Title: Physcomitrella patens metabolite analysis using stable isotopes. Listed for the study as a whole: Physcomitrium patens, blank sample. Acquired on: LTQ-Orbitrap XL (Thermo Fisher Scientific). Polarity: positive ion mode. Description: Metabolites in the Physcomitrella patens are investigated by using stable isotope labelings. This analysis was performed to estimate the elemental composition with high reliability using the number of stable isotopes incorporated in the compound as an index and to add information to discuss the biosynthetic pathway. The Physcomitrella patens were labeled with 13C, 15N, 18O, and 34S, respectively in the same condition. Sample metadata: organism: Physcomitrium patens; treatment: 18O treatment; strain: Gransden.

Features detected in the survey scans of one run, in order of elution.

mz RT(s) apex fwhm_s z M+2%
987.605 2830 3.3e4 36 - -
1009.587 2830 1.8e4 42 - -
663.499 2833 7.9e4 42 1 12
660.432 2838 5.3e4 18 1 10
988.608 2838 2.1e4 39 1 -
372.348 2841 2.0e4 16 1 -
415.357 2843 5.9e4 58 - -
805.583 2846 2.5e4 74 1 -
698.448 2848 2.2e4 13 1 -
663.411 2848 2.0e4 13 1 -
501.358 2848 1.7e4 13 1 -
770.579 2851 1.2e5 82 1 -
984.663 2851 8.4e4 88 1 -
643.530 2851 4.5e4 74 - -
958.647 2851 4.1e4 69 1 -
722.506 2851 2.5e4 24 1 -
678.479 2864 3.5e4 24 1 -
621.271 2864 3.1e4 46 1 55
644.534 2864 2.1e4 74 1 -
826.517 2870 6.8e4 19 1 15
791.480 2870 3.5e4 19 1 12
279.159 2873 4.4e4 27 1 -
634.453 2875 4.7e4 19 1 -
748.464 2875 2.9e4 24 1 -
744.563 2875 2.2e4 64 1 -
818.554 2875 1.7e4 32 - -
713.426 2878 2.1e4 13 - -
298.274 2883 6.9e4 14 1 -
329.316 2883 3.0e4 16 1 -
280.264 2883 2.8e4 16 - -
590.427 2889 3.0e4 30 1 -
272.259 2889 2.0e4 30 1 -
696.432 2894 2.1e4 13 1 23
783.541 2897 9.3e4 62 1 13
839.508 2897 4.6e4 65 1 -
710.448 2897 2.6e4 35 1 -
621.488 2897 2.5e4 62 1 -
1095.827 2897 2.4e4 62 1 31
335.258 2900 1.7e5 63 1 -
823.534 2900 1.3e5 74 1 15
